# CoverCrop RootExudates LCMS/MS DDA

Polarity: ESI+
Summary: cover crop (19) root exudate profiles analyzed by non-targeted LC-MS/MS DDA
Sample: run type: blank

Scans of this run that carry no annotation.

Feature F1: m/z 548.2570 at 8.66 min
strong (>30%): 133.089 105.071
medium (5-30%): 531.316 508.276 493.259 487.360 435.291 421.252 393.234 333.219 331.989 236.145 235.136 220.121 206.115 177.116 165.090 149.133 124.084 123.083 121.072 121.061 119.085 106.084 101.069 95.085 91.060 89.058

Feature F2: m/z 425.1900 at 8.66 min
strong (>30%): 343.133
medium (5-30%): 363.213 344.143 344.129 210.092 210.084 138.066
weak (<5%): 381.249 304.107 298.120 294.104 265.105 239.129 238.135 237.119 233.122 219.179 210.152 205.091 203.112 197.123 195.098 193.087 138.074 123.122 123.050 123.039 110.034

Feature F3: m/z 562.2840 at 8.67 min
strong (>30%): 562.303

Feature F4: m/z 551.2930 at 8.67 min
strong (>30%): 105.071
medium (5-30%): 505.446 493.241 491.298 331.179 270.186 269.155 248.126 226.119 204.106 196.137 189.099 177.107 166.099 166.086 149.104 147.086 144.078 135.126 133.098 133.090 133.082 131.085 121.062 106.075 89.061

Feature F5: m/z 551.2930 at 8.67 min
strong (>30%): 204.106 133.087 105.072
medium (5-30%): 551.294 495.255 489.365 457.307 419.232 414.188 331.173 278.153 270.146 269.156 256.152 256.134 248.141 248.129 226.118 177.114 177.095 166.095 144.074 131.086 121.065 89.060

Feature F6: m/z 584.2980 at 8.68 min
strong (>30%): 584.316

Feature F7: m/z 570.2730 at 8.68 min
strong (>30%): 511.232 133.086 105.068 89.062
medium (5-30%): 548.776 548.254 534.315 530.224 516.290 507.298 498.223 471.340 468.264 455.258 400.274 328.205 303.160 269.149 237.152 214.142 189.176 177.109 167.112 165.099 147.088 125.072 121.061 103.052

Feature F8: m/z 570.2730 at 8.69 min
strong (>30%): 570.272 511.247 177.116 133.087 105.073 105.068 89.065 89.059
medium (5-30%): 530.237 511.228 511.206 363.185 359.215 355.727 323.115 313.173 287.160 279.226 270.158 269.154 251.140 237.152 225.144 225.122 197.094 139.042 133.095 102.067

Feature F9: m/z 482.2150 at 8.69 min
strong (>30%): 235.137 133.089 121.064 105.078 105.070 89.060
medium (5-30%): 447.259 447.240 442.084 422.255 400.108 365.191 311.131 265.189 260.217 207.071 203.150 169.095 163.118 157.136 149.103 149.096 147.087 147.080 124.077 123.080 119.054 80.059

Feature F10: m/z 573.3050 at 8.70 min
strong (>30%): 573.311 226.117 144.078 105.070
medium (5-30%): 511.299 331.173 305.159 300.157 278.145 271.105 270.149 269.147 248.130 225.127 221.139 204.109 204.097 188.107 166.090 133.094 133.086 131.091 131.083 121.067 121.060 106.071 89.057

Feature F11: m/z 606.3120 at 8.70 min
strong (>30%): 606.329

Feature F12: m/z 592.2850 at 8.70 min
strong (>30%): 460.227 225.122 105.069
medium (5-30%): 583.332 570.795 555.388 554.329 493.150 477.288 475.328 404.217 389.172 335.182 321.172 309.179 269.143 259.121 239.137 235.138 233.158 209.118 177.115 172.176 165.094 131.089 124.083 121.072 103.060

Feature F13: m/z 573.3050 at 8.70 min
strong (>30%): 573.311 248.134 226.121 204.109 144.076 121.067 105.078 105.071
medium (5-30%): 537.358 525.308 513.242 511.378 504.766 457.212 375.191 322.187 300.154 291.208 225.128 180.121 177.111 166.086 165.095 161.107 147.079 133.086 89.059

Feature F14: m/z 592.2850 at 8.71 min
strong (>30%): 532.349 225.127 177.111 155.107 155.097 133.087 124.086 121.070 105.077 105.069 102.063 89.065 89.059
medium (5-30%): 533.325 491.782 407.210 291.208 235.116 225.135 221.165 221.139 217.089 177.132 165.094 163.086 129.093 110.063 106.085

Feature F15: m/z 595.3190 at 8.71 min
strong (>30%): 226.116 204.109 133.089 105.071
medium (5-30%): 573.334 561.273 559.258 464.266 393.286 379.230 278.163 270.142 269.152 256.148 255.161 248.143 248.122 225.130 210.123 204.119 195.100 193.095 182.094 177.121 166.092 89.060 89.055

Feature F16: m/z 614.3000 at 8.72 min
strong (>30%): 592.800 592.289 555.281 133.087 121.105 111.086
medium (5-30%): 598.193 596.290 592.315 585.326 584.311 572.958 570.285 487.270 373.203 347.150 343.124 333.207 294.773 261.195 221.117 206.071 175.133 155.101 147.127 124.082 117.089 115.075

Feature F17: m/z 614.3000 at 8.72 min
strong (>30%): 592.786 512.883 269.154 225.129 175.142 149.103 133.094 133.085 117.093 105.073
medium (5-30%): 592.296 584.841 571.252 555.263 543.326 459.009 350.980 333.202 193.087 177.112 164.113 155.103 124.082 124.077 116.082 112.995 103.063 95.097

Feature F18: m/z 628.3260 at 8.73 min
strong (>30%): 628.342

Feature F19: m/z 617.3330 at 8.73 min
strong (>30%): 617.337 105.071
medium (5-30%): 467.112 460.295 437.233 431.298 393.206 391.225 300.161 270.142 269.163 269.151 256.136 248.132 226.135 226.122 226.111 225.125 205.117 204.119 204.104 188.100 177.113 144.079 144.074 133.091 133.081 131.090

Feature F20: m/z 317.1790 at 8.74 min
strong (>30%): 295.169 291.775 225.046 208.130 206.203 206.183 205.182 204.109 204.079 203.179 194.194 193.153 189.051 189.017 188.077 171.106 163.087 162.096 157.108 152.089 150.108 149.045 149.027 145.125 145.107 123.087 121.103 111.133

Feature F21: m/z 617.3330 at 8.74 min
strong (>30%): 617.336
medium (5-30%): 584.329 559.311 529.285 504.254 459.325 377.202 305.148 278.149 270.151 256.144 248.128 226.118 223.123 223.098 221.142 204.109 188.105 177.113 166.101 166.088 165.084 144.079 133.087 105.077 105.073 105.066 89.061

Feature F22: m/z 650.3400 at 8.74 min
strong (>30%): 650.355

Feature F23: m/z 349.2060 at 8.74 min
strong (>30%): 349.208 321.183 314.216 306.262 304.271 296.180 295.206 291.189 268.178 249.102 239.157 231.079 229.161 209.121 185.141 182.080 173.132 159.120 153.057 133.117 125.001
medium (5-30%): 305.245 277.160 250.918 224.126 189.168 173.095 158.109

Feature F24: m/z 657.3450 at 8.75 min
strong (>30%): 639.391 629.372 629.350 628.846 628.343 530.801 371.197 310.189
medium (5-30%): 639.356 639.310 626.333 625.848 625.324 586.221 547.225 540.807 508.068 453.122 443.199 409.217 405.229 376.253 351.192 271.067 209.118 197.123 151.127 121.105

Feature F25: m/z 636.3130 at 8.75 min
strong (>30%): 618.385 614.316 589.397 577.366 575.365 566.284 498.764 461.222 449.325 394.222 331.191 315.195 269.154 251.132 225.131 221.134 203.074 177.114 155.097 133.085 105.075 105.067
medium (5-30%): 619.371 614.812 577.313 225.117 182.082 89.057

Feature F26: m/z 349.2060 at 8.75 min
strong (>30%): 349.204 331.197 305.249 291.070 288.279 258.108 255.187 249.124 230.156 209.125 193.077 161.143 159.117 137.097 137.061 135.126 135.113 133.072 125.097 121.101 119.086 109.104 109.069 107.085 105.070 95.095 77.038
medium (5-30%): 233.120

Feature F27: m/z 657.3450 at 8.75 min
strong (>30%): 628.839 628.344 583.330
medium (5-30%): 639.418 636.327 600.763 539.787 527.756 527.218 524.410 486.761 438.159 431.185 389.046 375.229 369.153 363.259 343.144 311.192 295.121 288.129 273.088 235.134 226.141 225.140 212.202 133.089 87.046

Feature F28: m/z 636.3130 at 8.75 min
strong (>30%): 269.165 133.087 105.071 89.058
medium (5-30%): 592.411 508.246 442.340 421.232 409.329 407.211 364.265 343.214 309.177 277.131 270.161 265.182 251.129 248.990 225.134 221.139 210.128 177.119 177.110 177.102 166.099 155.099 131.067 121.064

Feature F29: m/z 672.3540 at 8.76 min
strong (>30%): 672.368
weak (<5%): 672.476

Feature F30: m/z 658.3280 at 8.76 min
strong (>30%): 636.821 629.368 623.303 599.330 557.237 553.263 540.271 471.372 454.217 402.177 379.273 376.261 344.148 279.203 269.150 265.164 259.156 232.100 221.135 199.131 199.123 183.142 131.076 122.067 121.108 105.069
medium (5-30%): 650.862 338.129

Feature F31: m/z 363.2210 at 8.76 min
strong (>30%): 305.206
medium (5-30%): 345.246 345.175 306.210 305.223 293.179 282.256 238.141 237.063 233.160 223.101 219.169 191.888 179.086 175.111 163.143 152.086 150.138 147.996 147.077 137.104 125.138 123.049 122.073 121.104 119.084 109.104 105.071

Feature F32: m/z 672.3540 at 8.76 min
strong (>30%): 672.368

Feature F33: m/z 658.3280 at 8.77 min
strong (>30%): 133.102 133.089
medium (5-30%): 622.251 590.762 572.268 552.819 529.239 512.571 502.774 500.693 489.238 464.526 446.207 395.204 377.205 371.268 273.020 269.152 252.165 251.144 225.129 221.132 177.123 155.099 131.071 125.090 105.064 89.056

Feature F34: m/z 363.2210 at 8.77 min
strong (>30%): 363.218 318.274 305.210 251.086 169.051 91.061
medium (5-30%): 346.234 321.228 306.236 295.169 281.160 277.208 259.215 251.246 249.131 237.077 219.184 209.051 196.101 189.105 181.109 169.105 120.062 109.096 109.047 93.069 86.961 79.057

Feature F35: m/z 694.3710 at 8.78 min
strong (>30%): 694.381
weak (<5%): 449.228

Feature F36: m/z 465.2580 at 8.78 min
strong (>30%): 447.303 447.269 405.263 404.325 403.313 377.312 355.337 349.201 347.220 337.119 295.154 293.170 235.100 165.097 105.081
medium (5-30%): 405.245 403.283 383.171 377.264 351.221 345.128 338.116 319.184 307.235 258.136 238.178 193.133 105.070

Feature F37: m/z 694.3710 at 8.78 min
strong (>30%): 694.381

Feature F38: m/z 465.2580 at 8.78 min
strong (>30%): 447.314 429.300 425.241 425.214 407.238 407.210 405.273 405.255 405.223 383.164 352.209 342.111 338.113 337.115 293.141 280.997 277.180 251.169 235.129 234.978 221.086 211.118 211.103 177.096 163.077 161.138 123.088 123.079

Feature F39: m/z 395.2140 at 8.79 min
strong (>30%): 377.303 377.263 321.236 291.241 284.138 281.173 267.170 262.065 241.104 240.106 235.169 233.074 225.172 216.009 147.086 138.103 121.102 109.107 109.100 107.086 105.074 71.096
medium (5-30%): 315.062 277.092 262.157 241.907 145.068 108.082

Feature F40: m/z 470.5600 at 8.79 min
strong (>30%): 453.297 429.224 419.214 413.208 410.203 390.161 369.254 356.305 348.115 347.118 343.141 309.237 297.040 277.130 252.075 240.895 224.131 208.083 207.066 193.090 187.141 175.114 165.124 165.099 161.096 149.022 123.082 83.055

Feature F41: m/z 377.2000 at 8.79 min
strong (>30%): 319.236 319.185 263.172 263.159 221.126 193.080
medium (5-30%): 337.262 337.198 320.192 319.222 319.199 317.229 303.163 303.143 264.165 261.148 249.186 221.110 211.118 207.095 199.144 198.115 173.140 173.098 165.099 109.105 109.072 107.050

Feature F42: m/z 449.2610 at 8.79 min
strong (>30%): 391.256 391.212 389.274 389.226 388.301 387.327 321.141 305.216 277.176 277.141 237.120 193.084 153.057
medium (5-30%): 431.271 429.244 389.239 361.241 349.241 346.277 317.174 261.145 237.150 207.013 203.102 179.108 157.085 123.084 95.090

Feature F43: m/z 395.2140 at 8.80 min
strong (>30%): 395.219 359.229 352.280 337.195 335.230 334.299 322.207 314.209 305.204 303.109 295.140 267.210 263.191 259.097 249.179 240.115 230.161 227.106 225.110 189.165 175.159 168.033 159.123 147.089 121.112 121.104 105.067 101.028

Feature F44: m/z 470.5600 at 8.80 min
strong (>30%): 430.286 412.220 407.246 389.201 373.275 369.248 345.364 333.286 319.209 303.113 297.056 287.115 283.186 274.215 265.122 260.157 233.074 207.067 201.164 195.111 149.029 123.080 112.119
medium (5-30%): 429.223 413.231 413.164 389.112 366.222

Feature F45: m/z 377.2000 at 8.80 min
strong (>30%): 319.186 263.168 263.158
medium (5-30%): 360.269 359.261 333.239 319.228 319.215 319.200 309.174 305.156 295.161 277.138 264.134 261.154 250.193 249.188 235.128 213.152 207.139 205.092 193.075 181.086 179.106 163.086 132.086 119.091 108.054

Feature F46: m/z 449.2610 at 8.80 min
strong (>30%): 431.303 431.282 391.245 390.235 389.279 389.256 388.304 387.286 377.241 363.176 345.276 335.230 335.184 321.135 319.201 306.128 291.193 277.195 267.162 247.135 237.125 235.175 221.121 203.103 193.083 123.116 123.082 123.042

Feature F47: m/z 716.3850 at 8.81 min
strong (>30%): 716.394
weak (<5%): 584.319 559.797 556.341

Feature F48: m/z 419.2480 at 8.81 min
strong (>30%): 419.246
medium (5-30%): 402.247 401.270 401.221 379.192 363.262 362.260 361.234 345.254 337.231 337.094 331.141 315.235 305.201 291.244 291.166 279.219 279.125 277.148 276.171 247.183 247.170 226.131 193.092 179.071 177.095 159.033 105.073

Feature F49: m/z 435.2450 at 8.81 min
strong (>30%): 418.263 417.304 417.259 378.240 377.284 377.266 377.229 375.250 373.312 353.210 347.296 347.278 324.139 317.214 277.181 264.163 263.167 229.173 209.127 193.096 153.058 121.104
medium (5-30%): 373.274 261.156 204.989 195.074 167.069 146.064

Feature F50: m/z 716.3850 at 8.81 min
strong (>30%): 716.395
weak (<5%): 693.848 637.839 438.290 265.105 199.161 105.076

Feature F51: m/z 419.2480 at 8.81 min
strong (>30%): 401.271 375.289 362.231 361.246 361.231 359.225 337.122 305.208 277.078 265.195 247.169 207.107 205.127 196.066 195.067 165.059 145.099 121.066 107.085
medium (5-30%): 379.120 319.233 291.157 279.148 265.181 247.180 231.141 121.100 107.057
